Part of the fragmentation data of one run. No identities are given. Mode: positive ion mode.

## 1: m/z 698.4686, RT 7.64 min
mz,intensity
222.0889,10
231.1713,38
256.1310,33
266.2440,15
294.2414,100
295.2453,13
312.2554,36
353.2815,30
363.2630,36
381.2723,34
405.2357,9
432.2876,28
443.2456,10
450.2953,71
451.2974,15
468.3069,32
469.3119,9
485.3307,20
521.3708,12
539.3817,9
549.3638,10
567.3743,15

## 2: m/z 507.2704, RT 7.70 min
mz,intensity
183.0801,3
209.0785,4
217.1577,4
243.1335,5
247.1431,4
255.1732,4
260.1639,6
262.1686,4
282.1669,4
282.2732,4
294.1663,4
311.1985,3
313.1794,6
338.2267,4
338.3481,3
397.3203,4
420.2435,4
429.3406,4
445.3445,3
504.3444,4
505.3150,4
507.2729,100

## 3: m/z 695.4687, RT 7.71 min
mz,intensity
181.1332,3
184.0715,27
207.1294,3
256.1257,5
279.2338,4
297.2542,3
315.2328,3
336.2626,5
349.1285,4
358.1678,3
540.4592,3
548.3300,3
644.8557,3
656.4213,3
664.4982,3
665.4706,3
692.4041,4
692.4344,4
693.3789,9
693.4604,13
693.5754,3
695.4719,100

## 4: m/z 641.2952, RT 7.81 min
mz,intensity
493.1928,5
494.1915,6
508.2452,6
535.2278,9
547.2298,5
552.2367,16
553.2394,5
563.2309,6
567.2552,8
568.2672,4
581.2794,14
582.2726,10
594.2464,6
595.2589,5
607.2504,5
608.7480,5
609.2669,11
610.2761,5
611.2700,5
624.2489,7
639.2401,10
641.2961,100

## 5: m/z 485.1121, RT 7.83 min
mz,intensity
189.1573,12
195.1100,11
223.0605,13
232.0290,10
235.1617,10
247.1992,11
255.2140,11
273.1828,14
276.2144,13
299.1638,12
361.1397,12
362.1537,16
384.3409,10
387.2819,10
425.3531,18
427.2935,12
429.3051,12
438.3111,12
444.3770,11
469.3280,18
471.3419,13
485.1068,100

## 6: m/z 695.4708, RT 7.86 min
mz,intensity
172.1389,3
219.1044,3
241.1023,3
243.2103,3
248.2117,3
313.2622,2
355.2268,4
361.1757,3
365.2308,3
367.2231,3
382.1535,3
395.2024,4
518.5816,3
523.2490,3
551.2214,3
573.3362,3
663.4717,9
664.4784,6
665.4636,3
693.4230,7
693.4766,6
695.4685,100

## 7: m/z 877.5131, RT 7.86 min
mz,intensity
184.0754,3
225.1743,3
260.0539,3
265.1928,3
273.0721,3
286.1724,3
315.2277,3
327.0587,3
369.2756,3
468.3865,3
483.7079,3
489.7156,3
493.3503,3
548.3448,3
563.4221,3
621.2606,3
720.3918,3
813.5074,3
848.3951,4
862.5234,5
875.4728,3
877.5107,100

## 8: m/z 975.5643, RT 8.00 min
mz,intensity
218.1542,1
260.2055,1
279.2360,2
319.2556,1
335.2624,2
357.2807,1
389.2759,2
427.3737,1
481.2567,1
481.2926,2
482.3031,3
496.2970,2
497.3056,2
515.3690,3
612.4615,3
641.4011,1
645.2306,2
697.3442,1
733.4938,1
813.5125,1
973.0685,1
975.5656,100

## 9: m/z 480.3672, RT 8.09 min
mz,intensity
169.0653,9
173.1299,9
177.0494,12
194.1920,10
201.1259,13
207.2080,9
221.1249,9
230.1623,8
241.2018,8
263.1717,12
267.2059,12
281.1522,9
300.0613,12
383.3322,18
384.3299,26
387.3228,8
421.2882,10
436.4575,10
463.2754,11
477.3365,100
478.2542,71
478.3369,86

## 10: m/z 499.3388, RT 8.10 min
mz,intensity
173.0987,7
175.9947,11
192.0665,7
211.0979,13
219.2276,7
223.1089,8
248.1712,7
271.2430,8
385.3161,15
399.3251,19
400.3383,12
404.3305,9
417.3283,8
418.3326,11
439.2816,11
441.3571,10
468.2900,7
479.3173,7
481.3315,9
482.3858,7
485.3337,11
499.3407,100

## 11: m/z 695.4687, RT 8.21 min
mz,intensity
191.1790,2
206.0560,2
209.1159,2
249.1140,2
269.2868,2
279.2275,2
308.2986,2
321.0968,2
337.2739,2
355.2515,3
408.3712,2
523.4390,2
551.0944,2
599.2584,2
633.5023,3
665.4622,13
666.4628,4
676.3616,2
692.4551,5
693.4590,7
693.6091,2
695.4686,100

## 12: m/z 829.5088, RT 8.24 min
mz,intensity
184.0738,9
275.2008,2
279.2290,2
333.2065,2
435.2099,3
443.3280,2
457.2896,3
467.3700,2
504.3330,2
519.2946,12
551.2805,2
566.5684,3
573.4858,4
576.5103,3
653.3693,3
746.1088,2
825.6069,2
825.9672,9
826.9609,4
827.6112,2
827.9752,4
829.5034,100

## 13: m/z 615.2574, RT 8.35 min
mz,intensity
199.1323,3
207.1006,5
217.1926,6
219.2095,3
241.1644,4
245.0583,4
251.0882,9
269.1200,3
288.1766,5
299.1687,5
301.0959,4
313.2924,4
317.0988,4
347.1794,4
429.1820,5
507.2408,3
532.3997,4
536.2756,6
539.2402,100
540.2484,38
541.2517,13
549.2035,4

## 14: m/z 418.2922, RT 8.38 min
mz,intensity
181.0244,14
213.1357,17
226.0196,19
232.2056,19
253.0748,18
259.0028,10
284.2947,12
297.2606,19
306.1719,14
306.1900,14
333.1101,14
336.3403,14
341.2809,15
342.2928,12
353.1823,9
363.2646,13
371.2350,12
372.2324,13
396.1920,19
416.2543,11
416.3534,11
418.2908,100

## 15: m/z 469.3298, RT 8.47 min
mz,intensity
187.0376,11
203.1183,9
203.1562,16
203.1791,14
207.1381,9
215.1745,8
221.1504,10
226.1042,10
227.1800,18
231.1723,11
234.0892,10
240.1545,12
311.1985,12
323.1762,10
371.3051,9
410.3146,12
450.3387,12
453.3450,21
454.3323,16
466.3436,10
467.8000,14
469.3289,100

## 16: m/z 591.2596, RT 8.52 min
mz,intensity
207.0577,1
412.3689,1
419.1997,1
447.2156,1
459.2148,1
460.2138,2
461.2357,2
487.2457,2
504.2480,1
520.2461,1
522.2470,1
531.2396,15
532.2498,5
533.2542,34
534.2543,8
562.2253,3
563.2304,1
564.2409,1
565.2857,2
575.2709,2
589.3372,1
591.2584,100

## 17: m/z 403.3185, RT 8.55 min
mz,intensity
248.0522,9
259.2362,10
260.1040,13
277.2628,9
281.0643,9
295.1301,10
386.3361,13
401.3931,12
403.3204,100

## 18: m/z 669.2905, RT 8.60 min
mz,intensity
501.2253,18
517.2215,28
534.2612,14
549.2487,97
550.2548,30
551.2614,29
552.2574,16
593.2397,100
594.2398,84
595.2550,56
607.2546,22
608.2581,24
609.2657,23
610.2646,18
617.2336,17
619.2537,16
635.2462,73
636.2587,25
637.2591,63
638.2626,15
667.2792,23
669.2865,36

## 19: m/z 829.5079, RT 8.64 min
mz,intensity
483.3897,20
484.3878,11
519.2880,29
551.2834,9
591.3154,12
701.4315,10
703.4008,65
704.4103,26
705.4177,14
741.4457,15
743.4313,69
744.4323,44
783.4608,100
784.4709,30
785.4814,11
811.5014,29
812.5084,10
825.9677,22
826.5273,7
827.5336,8
827.9693,12
829.5060,38

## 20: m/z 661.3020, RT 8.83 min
mz,intensity
185.0940,20
192.1334,8
351.2113,12
389.2490,12
397.3123,9
459.2209,17
460.2256,14
473.2326,51
487.2495,32
488.2441,11
488.2966,8
515.2466,80
516.2522,39
547.2761,13
548.2690,9
563.3817,12
575.2605,100
576.2623,40
659.2796,9
659.4745,8
659.5811,10
661.3044,48

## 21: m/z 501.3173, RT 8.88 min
mz,intensity
201.0531,2
205.0939,2
205.1907,1
241.0601,1
255.2124,1
297.1454,1
305.2367,2
349.2828,2
367.2406,2
409.2819,2
409.3620,2
440.3266,2
457.2836,1
464.3818,2
480.3552,2
483.4040,2
484.5684,2
493.0066,1
498.0272,1
499.2840,2
499.3717,1
501.3163,100

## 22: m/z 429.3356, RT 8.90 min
mz,intensity
173.0950,51
185.1351,32
187.1466,44
189.1631,29
191.1098,50
192.1425,32
199.1112,33
199.1475,41
227.1729,32
247.1700,29
251.1773,33
253.1626,51
267.1783,94
269.1897,87
287.2020,51
311.2394,33
323.2376,36
375.3111,35
393.3167,54
395.3406,57
409.3443,38
411.3221,100

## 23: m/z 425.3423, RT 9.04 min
mz,intensity
173.1271,16
178.9982,11
183.0463,11
199.1497,19
207.1401,12
207.1750,26
207.2016,10
211.1447,20
214.1307,11
219.1759,30
236.1601,11
245.2186,12
253.1076,11
262.0628,18
267.0876,12
273.2231,27
301.2272,18
329.2843,22
343.2680,12
371.1677,11
407.3327,16
425.3379,100

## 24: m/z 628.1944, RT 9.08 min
mz,intensity
223.0632,27
225.0441,37
227.0310,7
266.1391,7
267.0010,11
268.9781,8
281.0503,11
282.0499,9
285.0095,41
286.0110,12
299.0630,31
300.0676,14
303.0224,9
341.0176,9
355.0700,100
356.0705,24
357.0687,15
359.0276,28
360.0279,6
361.0247,7
371.1072,9
373.0861,6

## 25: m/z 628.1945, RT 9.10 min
mz,intensity
223.0638,37
224.0720,7
225.0437,34
226.0491,6
266.9984,12
268.9799,7
281.0499,11
283.0347,8
285.0102,51
286.0082,13
299.0628,47
300.0613,12
303.0237,8
341.0206,10
355.0687,100
356.0673,21
357.0679,17
359.0287,27
360.0248,6
371.1024,5
429.0934,6
624.2980,5

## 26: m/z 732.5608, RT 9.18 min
mz,intensity
184.0752,51
262.2538,15
279.1606,14
280.2669,28
298.2728,14
304.2591,15
306.1662,25
316.2902,20
342.1873,12
534.4873,31
552.4937,100
553.5044,26
560.3299,17
570.5115,19
574.4797,14
589.4775,11
589.5095,17
590.4807,14
593.2716,17
672.4442,41
673.4577,24
729.5165,12

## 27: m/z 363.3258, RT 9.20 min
mz,intensity
178.1660,11
191.1774,18
196.1794,12
198.1902,22
199.2238,19
200.0146,17
217.1933,22
232.0743,14
240.2684,24
247.2444,47
249.2445,21
258.1330,16
263.1955,10
265.2546,12
266.2686,14
282.2785,100
283.2769,14
345.3236,13

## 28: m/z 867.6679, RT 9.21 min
mz,intensity
385.3075,11
386.3103,3
445.3288,100
446.3312,26
447.3352,3

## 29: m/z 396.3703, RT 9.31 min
mz,intensity
175.1454,18
176.1482,20
184.1203,17
188.1471,26
199.1518,87
200.1531,18
202.1598,17
211.1504,18
213.1644,100
214.1667,16
231.2086,20
241.1927,33
242.1940,22
255.2108,46
256.2152,39
275.2812,49
299.2771,16
301.2878,16
313.2802,16
365.3177,17
394.3102,15
396.3672,75

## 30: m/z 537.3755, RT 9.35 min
mz,intensity
187.0737,12
189.0975,10
225.1097,20
235.1337,11
251.0545,9
253.1161,9
259.1498,11
260.1549,9
282.2794,9
295.1445,12
361.1282,11
363.1995,9
379.3599,11
392.3283,10
453.3652,22
454.3560,11
469.3266,12
495.2916,15
520.4047,12
525.3282,14
534.3978,10
537.3721,100

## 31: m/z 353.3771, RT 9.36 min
mz,intensity
189.1231,11
199.9674,35
231.1707,13
249.2233,8
270.1851,5
270.2759,100
270.3159,8
271.1869,6
273.2601,12
296.3390,6
298.0388,10

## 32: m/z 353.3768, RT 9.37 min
mz,intensity
199.9621,16
200.9666,7
201.0814,11
229.0924,7
241.0558,8
270.2783,100
271.2838,10
289.2622,5

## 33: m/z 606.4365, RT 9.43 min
mz,intensity
189.1328,18
190.1207,53
201.1281,20
217.1220,31
234.1468,20
235.1328,24
258.1548,37
265.2547,18
276.1583,83
294.1708,31
295.2058,34
322.1647,87
336.1779,100
337.1823,50
420.3596,19
434.2887,58
448.3071,20
462.2414,22
545.3587,24
577.2449,19
603.4445,42
606.4388,53

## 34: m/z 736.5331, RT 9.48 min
mz,intensity
184.0722,4
185.0786,3
242.0996,2
255.2223,2
262.0587,2
279.2229,2
282.2763,3
309.2687,2
397.1099,2
397.2444,3
438.1691,2
474.3754,4
496.3703,2
536.5087,2
554.5038,4
572.5209,3
574.4769,3
579.5388,2
695.4844,2
733.5825,2
734.5347,3
736.5345,100

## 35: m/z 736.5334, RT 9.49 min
mz,intensity
184.0752,4
189.1294,1
237.2179,1
254.1951,1
282.2756,2
300.2936,2
318.3005,1
366.1435,1
413.0889,1
430.3747,1
437.1619,1
474.3794,4
483.3202,1
536.5240,1
554.5137,5
575.5003,3
591.5044,2
597.4802,2
732.4970,1
733.5220,4
734.4921,3
736.5311,100

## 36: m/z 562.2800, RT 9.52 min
mz,intensity
189.1293,4
192.1473,3
231.1700,4
233.1516,6
247.2048,100
248.2078,14
281.2914,4
282.2778,27
309.3432,2
310.3096,25
327.3412,4
356.1129,12
395.2917,8
506.2167,7
507.2248,2
516.3224,3
562.2824,11

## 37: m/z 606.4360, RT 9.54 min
mz,intensity
216.1337,3
217.1208,3
258.1487,7
262.1441,3
263.1416,3
276.1581,35
277.1646,6
280.1526,4
304.1544,15
322.1645,100
323.1690,13
324.1711,4
388.2843,6
389.2900,5
416.2828,4
434.2881,22
435.2948,9
494.3103,3
505.3957,3
546.4142,5
547.2659,3
606.4291,19

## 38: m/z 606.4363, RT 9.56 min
mz,intensity
192.0631,4
216.1382,3
220.0976,3
234.0729,4
235.1358,4
258.1521,7
259.1616,3
276.1595,39
277.1623,5
280.1493,4
304.1574,24
305.1540,5
322.1648,100
323.1654,20
388.2842,6
416.2767,6
434.2924,20
435.2926,6
546.4161,10
547.2658,5
547.4120,4
606.4327,11

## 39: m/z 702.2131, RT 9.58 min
mz,intensity
223.0630,33
225.0419,24
266.9967,9
268.9771,8
281.0503,12
285.0113,24
286.0089,9
297.0865,9
299.0634,52
300.0634,13
341.0178,20
355.0701,100
356.0715,33
357.0652,20
358.0668,7
359.0270,42
360.0294,16
361.0280,8
371.1013,16
373.0829,11
429.0911,18
430.0871,12

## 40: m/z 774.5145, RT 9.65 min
mz,intensity
184.0732,30
185.0750,3
295.1204,3
305.1710,3
306.1680,3
332.1470,3
334.1609,8
336.1704,4
353.1794,3
447.2924,3
575.5132,3
576.5063,3
600.3453,3
601.5234,2
662.3877,3
663.3872,3
693.9941,9
714.4896,21
715.4968,11
716.4962,3
772.4944,10
774.5119,100

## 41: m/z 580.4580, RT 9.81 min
mz,intensity
190.1188,23
191.1251,30
192.1390,21
209.1171,19
218.1109,20
245.2261,15
261.2185,10
262.1006,17
264.1208,100
265.1211,20
266.1315,13
281.2522,14
282.1361,11
285.3121,11
307.1212,12
334.3207,12
364.1745,16
415.3231,16
423.3661,16
457.3233,10
578.3497,14
578.4332,22

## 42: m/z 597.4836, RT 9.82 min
mz,intensity
190.1188,10
192.1366,26
193.0479,6
218.1173,8
220.1905,6
236.1259,6
262.1089,9
264.1239,100
264.2190,6
265.1256,10
275.2117,7
279.2400,5
282.1316,9
317.2122,6
339.1992,5
409.3441,8
427.2296,5
446.0959,5
488.2992,10
581.5450,5
595.4712,8
595.5254,9

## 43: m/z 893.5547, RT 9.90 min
mz,intensity
259.2097,3
539.2401,100
539.4055,3
540.2443,44
541.2438,10
554.2263,3
570.2511,5
583.2271,6
593.2626,3
610.2806,3
614.2518,7
615.2565,30
616.2606,12
722.6354,3
723.6246,4
889.5777,10
890.5844,6
890.6494,3
891.5210,3
891.5797,3
891.6768,2
893.5500,18

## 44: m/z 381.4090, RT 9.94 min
mz,intensity
178.0076,6
255.0735,4
267.0638,8
292.0965,10
298.3088,100
299.3153,40
300.1062,3
300.3124,5
321.3985,3
347.3054,5
355.1385,4

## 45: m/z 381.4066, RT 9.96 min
mz,intensity
199.9678,3
207.0882,6
231.1126,7
295.1101,3
298.3102,100
298.9141,5
299.3134,23
300.3216,6
338.3789,9
343.2026,6
362.3393,7
381.4034,9

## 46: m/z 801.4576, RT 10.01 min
mz,intensity
184.0741,22
291.0917,13
308.2314,8
367.1665,9
415.2164,7
418.2130,9
472.1546,18
473.1509,12
522.3131,7
533.2542,76
534.2515,23
535.2534,11
536.4151,7
592.2694,39
593.2759,100
594.2780,37
595.2786,7
619.4652,19
621.4798,9
673.5237,9
799.5214,10
801.4588,81

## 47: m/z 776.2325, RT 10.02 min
mz,intensity
184.0735,18
223.0651,19
225.0438,11
266.9989,8
281.0522,10
285.0117,20
297.0838,10
299.0611,45
300.0612,17
341.0190,14
355.0706,100
356.0685,38
357.0679,25
359.0310,35
360.0278,14
361.0281,13
371.1022,16
372.0974,9
373.0835,9
429.0880,19
430.0908,10
693.9958,13

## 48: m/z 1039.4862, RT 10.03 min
mz,intensity
276.1465,3
327.0952,3
365.2771,3
406.3561,4
437.1476,4
516.2397,3
533.2482,8
533.2848,3
592.2723,4
593.2764,17
593.3504,4
594.2738,14
610.3493,3
786.9028,3
831.5275,3
871.5777,100
872.5748,72
873.5874,11
874.5607,3
976.6285,4
1036.6373,3
1037.7590,3

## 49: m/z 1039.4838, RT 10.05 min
mz,intensity
185.1344,3
203.1386,3
351.2782,4
355.0234,3
366.1260,4
370.2599,3
475.2561,3
503.2163,5
592.2542,3
593.2833,15
594.2708,10
676.9647,3
757.3206,4
870.5620,6
871.5731,100
871.7018,3
872.5762,60
873.5668,18
1035.5676,3
1035.6467,4
1037.6877,5
1037.7537,6

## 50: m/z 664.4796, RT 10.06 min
mz,intensity
216.1427,15
260.1313,8
260.1637,6
278.1400,7
324.1426,17
325.1478,9
334.1984,9
368.2798,10
372.2565,17
380.2091,24
390.2622,7
436.2644,8
440.2489,7
492.3266,16
509.3712,9
509.4594,8
548.3865,9
552.3506,100
553.3537,41
604.4609,13
622.4556,7
664.4791,96

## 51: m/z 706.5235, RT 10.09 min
mz,intensity
262.1394,6
280.2457,6
282.2762,6
306.1323,16
325.1656,11
327.1952,5
334.1269,11
352.1319,15
388.2646,5
438.2810,7
445.2389,6
464.2592,6
482.2731,17
483.2823,7
518.3643,7
527.0231,7
548.3915,6
552.2744,6
594.4037,48
595.3974,16
704.4493,6
706.5212,100

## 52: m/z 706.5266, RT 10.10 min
mz,intensity
231.1841,9
232.1313,8
260.1224,8
278.1469,7
293.2461,8
306.1356,9
307.2522,7
327.1615,7
334.1286,12
352.1675,10
428.2627,7
430.2560,7
436.2796,13
463.0032,9
482.2731,38
483.2722,13
550.4114,12
563.5043,8
594.3983,69
595.4061,19
596.3965,8
706.5212,100

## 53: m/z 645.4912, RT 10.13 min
mz,intensity
177.0876,100
193.1199,39
217.0996,11
219.1409,9
229.1053,11
265.1773,43
286.1479,16
291.0962,13
291.1996,11
309.2019,37
314.2743,9
322.1679,15
325.2309,11
337.2316,54
338.2344,14
351.2452,11
378.2289,24
406.2254,9
407.2465,10
425.3245,13
469.3512,14
643.5099,20

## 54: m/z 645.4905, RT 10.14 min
mz,intensity
177.0881,100
177.1306,10
190.1242,10
193.1200,52
209.1494,12
265.1782,66
266.1746,30
273.1053,9
286.1407,49
304.1562,23
309.2049,41
310.2009,12
322.1611,10
337.2331,59
355.2376,11
378.2257,28
406.2242,17
469.3420,17
490.3629,18
498.3805,12
643.4929,12
643.5278,15

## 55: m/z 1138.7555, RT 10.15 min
mz,intensity
563.2267,35
564.2256,15
619.2861,40
620.2947,21
675.3475,52
676.3492,23
729.2932,100
730.2855,17
731.3005,13
731.4095,57
732.4141,33
785.3472,41
785.4084,22
786.3550,31
787.4737,15
841.4056,14
842.4111,24
843.5391,29
867.9086,11
871.5737,15
897.4728,13
898.4820,14

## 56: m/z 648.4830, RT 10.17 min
mz,intensity
177.0888,40
188.1066,15
190.1212,43
193.1155,16
217.1053,49
226.1221,25
245.1160,29
276.1586,17
286.1466,66
304.1518,100
322.1616,26
332.2232,29
350.1629,34
351.1613,14
378.2266,94
379.2346,53
406.2236,68
407.2175,17
434.2872,25
469.3437,15
490.3502,22
519.3699,20

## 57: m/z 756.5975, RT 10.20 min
mz,intensity
184.0731,35
247.2429,3
259.2407,14
260.2416,5
276.2686,100
277.2716,26
278.2805,4
282.2779,4
294.2799,15
295.2823,2
300.2880,14
301.2902,3
338.3035,3
366.3360,4
378.3327,3
396.3499,12
397.3510,4
558.5272,24
559.5256,8
560.5370,8
561.5418,5
576.5365,7

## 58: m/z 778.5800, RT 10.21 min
mz,intensity
181.0860,1
184.0729,18
227.1277,1
244.1224,1
299.0588,1
319.2172,1
327.1247,1
335.2566,1
341.3093,1
357.0674,1
417.3309,1
439.3286,1
471.2372,1
597.4904,2
598.4952,2
600.2741,1
693.9911,9
694.9905,2
775.5206,2
776.5356,3
776.6028,1
778.5800,100

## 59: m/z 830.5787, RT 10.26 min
mz,intensity
185.1380,3
191.1840,3
204.1104,3
295.1211,5
313.1245,3
314.2945,2
330.1711,3
331.2320,3
333.1556,3
334.1604,11
335.1663,4
553.2229,3
648.5374,2
716.4212,4
768.5372,4
770.5463,5
772.5667,3
827.6125,3
827.9818,3
828.5656,10
828.6422,4
830.5722,100

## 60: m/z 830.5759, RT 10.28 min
mz,intensity
249.1233,3
260.1630,5
277.1068,3
286.1487,3
288.1655,4
295.1260,5
329.2066,4
335.1622,11
346.1223,3
353.1778,3
391.2057,4
409.2563,4
415.2227,4
655.4056,3
658.4573,4
710.5426,4
768.5554,5
770.5490,14
771.5668,7
775.5457,3
828.5671,12
830.5756,100

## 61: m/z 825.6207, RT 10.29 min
mz,intensity
242.1548,10
260.1553,7
288.1549,13
304.1546,15
305.1567,9
306.1700,32
307.1730,8
316.1540,17
332.1463,33
334.1643,100
335.1708,31
350.1606,14
350.1891,8
352.1790,56
353.1819,20
390.2016,7
464.2947,14
477.3294,8
480.3354,9
498.3379,7
821.6048,9
823.5905,11

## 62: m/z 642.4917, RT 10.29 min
mz,intensity
184.0609,23
193.0467,32
202.0704,100
211.0618,78
213.0747,38
229.0677,50
235.1291,16
236.0599,17
268.1869,46
296.1842,79
309.1376,14
314.1977,72
315.2019,20
331.1362,17
341.1973,17
397.2489,15
398.3268,24
402.2673,14
426.3148,18
491.3939,16
556.4537,21
639.5063,16

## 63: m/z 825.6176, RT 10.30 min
mz,intensity
260.1674,6
277.1015,6
278.1730,5
288.1599,17
295.1196,11
306.1681,28
307.1725,5
314.1353,5
316.1550,19
317.1548,7
332.1473,17
333.1631,5
334.1634,100
335.1688,25
350.1605,10
352.1761,90
353.1754,23
480.3320,6
549.3910,5
770.5771,6
822.0217,14
823.6127,7

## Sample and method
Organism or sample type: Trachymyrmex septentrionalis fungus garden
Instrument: maXis
Study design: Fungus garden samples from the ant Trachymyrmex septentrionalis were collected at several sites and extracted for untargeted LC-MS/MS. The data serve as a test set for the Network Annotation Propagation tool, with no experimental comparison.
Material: fungus garden
Extract: dichloromethane/methanol
Method: C18 reversed phase, ESI, maXis Q-TOF
Data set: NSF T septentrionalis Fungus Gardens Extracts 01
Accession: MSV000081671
